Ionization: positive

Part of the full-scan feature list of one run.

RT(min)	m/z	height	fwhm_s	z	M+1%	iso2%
18.45	110.976	1.3e1	8	-	-	-
18.45	596.638	8.1e0	8	-	-	-
18.48	281.053	1.6e1	6	-	-	-
18.48	548.656	1.5e1	9	-	-	-
18.48	440.768	1.1e1	6	-	-	-
18.48	288.825	1.1e1	9	-	-	-
18.50	707.567	9.9e0	10	-	-	-
18.52	257.849	2.3e1	14	-	-	-
18.52	124.957	1.5e1	29	-	-	-
18.53	493.747	1.0e1	8	-	-	-
18.53	345.895	9.2e0	11	-	-	-
18.53	153.130	6.1e0	10	-	-	-
18.53	521.724	6.1e0	10	-	-	-
18.55	491.752	1.6e1	7	-	-	-
18.55	223.995	1.1e1	9	-	-	-
18.55	195.909	9.9e0	5	-	-	-
18.55	246.860	9.1e0	6	-	-	-
18.59	300.858	2.4e1	12	-	-	-
18.59	342.816	1.8e1	19	-	-	-
18.59	187.960	1.5e1	8	-	-	-
18.59	670.591	5.1e0	8	-	-	-
18.60	144.969	2.3e1	6	-	-	-
18.60	201.003	1.0e1	12	-	-	-
18.60	666.599	7.1e0	7	-	-	-
18.60	558.666	5.1e0	10	-	-	-
18.62	448.767	1.7e1	16	-	-	-
18.62	278.891	1.3e1	11	-	-	-
18.62	100.009	8.1e0	7	-	-	-
18.64	159.968	2.5e1	20	-	-	-
18.64	381.844	2.3e1	8	-	-	-
18.64	125.962	1.9e1	10	-	-	-
18.64	265.862	1.5e1	9	-	-	-
18.64	103.966	1.3e1	11	-	-	-
18.64	178.989	1.2e1	19	-	-	-
18.64	636.630	5.1e0	6	-	-	-
18.65	341.815	1.9e1	7	-	-	-
18.65	339.816	1.6e1	21	-	-	-
18.65	161.971	1.5e1	23	-	-	-
18.65	223.064	1.4e1	8	-	-	-
18.65	195.914	1.1e1	6	-	-	-
18.67	301.855	1.9e1	6	-	-	-
18.67	156.971	1.5e1	7	-	-	-
18.67	479.707	8.1e0	11	-	-	-
18.67	629.627	6.1e0	7	-	-	-
18.67	388.904	5.1e0	9	-	-	-
18.69	302.854	1.8e1	14	-	-	-
18.69	342.809	1.8e1	13	-	-	-
18.69	409.750	1.3e1	7	-	-	-
18.69	402.747	1.2e1	5	-	-	-
18.69	391.286	9.1e0	13	-	-	-
18.70	436.757	1.1e1	4	-	-	-
18.70	188.981	1.0e1	12	-	-	-
18.70	338.814	1.0e1	9	-	-	-
18.72	288.825	1.4e1	13	-	-	-
18.72	408.785	9.1e0	8	-	-	-
18.72	547.659	9.1e0	10	-	-	-
18.72	551.669	7.5e0	8	-	-	-
18.72	255.855	5.1e0	11	-	-	-
18.72	578.626	4.1e0	4	-	-	-
18.74	407.740	1.4e1	9	-	-	-
18.74	443.758	1.3e1	7	-	-	-
18.76	281.053	2.4e1	11	-	-	-
18.76	195.910	1.6e1	6	-	-	-
18.76	108.962	1.3e1	31	-	-	-
18.76	248.864	8.1e0	9	-	-	-
18.76	328.852	8.1e0	10	-	-	-
18.76	673.553	4.1e0	6	-	-	-
18.77	419.769	9.1e0	10	-	-	-
18.77	625.604	8.9e0	8	-	-	-
18.79	135.944	1.8e1	18	-	-	-
18.79	146.955	1.5e1	6	-	-	-
18.79	430.740	9.1e0	6	-	-	-
18.79	153.961	6.1e0	8	-	-	-
18.81	298.087	1.0e1	8	-	-	-
18.81	283.051	9.1e0	15	-	-	-
18.82	103.962	1.8e1	14	-	-	-
18.82	339.825	1.8e1	9	-	-	-
18.82	126.968	1.5e1	18	-	-	-
18.82	462.728	9.1e0	11	-	-	-
18.82	111.973	7.1e0	7	-	-	-
18.84	291.829	1.4e1	9	-	-	-
18.84	117.963	1.2e1	8	-	-	-
18.84	156.964	1.1e1	7	-	-	-
18.86	384.836	1.9e1	5	-	-	-
18.86	291.820	1.1e1	7	-	-	-
18.86	188.979	8.9e0	5	-	-	-
18.87	221.085	1.0e1	29	-	-	-
18.91	146.955	1.8e1	7	-	-	-
18.91	381.836	1.4e1	18	-	-	-
18.91	250.860	1.0e1	11	-	-	-
18.91	344.805	7.4e0	6	-	-	-
18.91	183.962	7.1e0	11	-	-	-
18.93	125.967	2.0e1	8	-	-	-
18.93	149.953	7.1e0	6	-	-	-
18.94	135.948	2.2e1	11	-	-	-
18.94	383.837	1.7e1	11	-	-	-
18.94	118.944	1.1e1	11	-	-	-
18.98	155.003	1.7e1	9	-	-	-
18.98	116.957	1.4e1	12	-	-	-
18.98	285.827	1.1e1	10	-	-	-
18.98	385.826	1.1e1	10	-	-	-
18.98	434.742	1.1e1	11	-	-	-
18.99	265.867	1.8e1	22	-	-	-
18.99	435.737	1.0e1	8	-	-	-
18.99	328.846	7.1e0	9	-	-	-
19.01	102.960	1.5e1	8	-	-	-
19.01	113.939	1.2e1	15	-	-	-
19.01	303.880	1.2e1	6	-	-	-
19.03	410.784	1.6e1	10	-	-	-
19.03	112.959	8.1e0	13	-	-	-
19.06	156.969	1.3e1	13	-	-	-
19.06	126.971	1.3e1	22	-	-	-
19.08	130.969	2.5e1	7	-	-	-
19.08	137.964	2.4e1	26	-	-	-
19.10	146.956	2.1e1	10	-	-	-
19.10	125.969	2.0e1	6	-	-	-
19.10	161.968	1.7e1	6	-	-	-
19.10	298.856	1.6e1	16	-	-	-
19.10	453.754	8.1e0	11	-	-	-
19.10	546.674	7.1e0	11	-	-	-
19.11	383.845	1.6e1	13	-	-	-
19.11	105.963	8.8e0	5	-	-	-
19.11	336.819	8.1e0	9	-	-	-
19.11	101.094	6.1e0	8	-	-	-
19.13	291.823	1.6e1	10	-	-	-
19.13	488.735	1.1e1	8	-	-	-
19.15	142.965	1.9e1	8	-	-	-
19.15	341.809	1.8e1	18	-	-	-
19.15	113.938	1.4e1	10	-	-	-
19.15	291.881	1.2e1	5	-	-	-
19.15	290.891	7.1e0	12	-	-	-
19.15	356.818	6.1e0	9	-	-	-
19.15	549.643	4.8e0	10	-	-	-
19.16	117.964	1.2e1	9	-	-	-
19.18	125.964	2.1e1	6	-	-	-
19.18	282.048	8.1e0	15	-	-	-
19.18	438.756	6.1e0	17	-	-	-
19.18	892.477	4.1e0	8	-	-	-
19.20	281.049	2.3e1	11	-	-	-
19.20	153.126	6.1e0	19	-	-	-
19.20	550.623	4.1e0	6	-	-	-
19.21	163.942	2.1e1	20	-	-	-
19.21	410.785	1.3e1	7	-	-	-
19.21	300.864	1.3e1	9	-	-	-
19.21	420.768	5.1e0	8	-	-	-
19.23	291.894	7.1e0	8	-	-	-
19.25	341.817	1.9e1	7	-	-	-
19.25	488.746	9.1e0	6	-	-	-
19.25	200.969	4.1e0	9	-	-	-
19.27	100.960	1.7e1	7	-	-	-
19.28	138.972	1.5e1	7	-	-	-
19.28	195.912	1.3e1	16	-	-	-
19.28	267.897	1.1e1	7	-	-	-
19.28	487.747	1.0e1	13	-	-	-
19.30	109.969	7.3e0	14	-	-	-
19.30	223.986	6.1e0	7	-	-	-
19.32	155.003	1.1e1	9	-	-	-
19.32	796.517	5.1e0	9	-	-	-
19.33	188.977	8.1e0	10	-	-	-
19.33	350.794	7.1e0	5	-	-	-
19.33	549.659	6.0e0	7	-	-	-
19.38	221.086	1.6e1	7	-	-	-
19.42	291.889	1.2e1	5	-	-	-
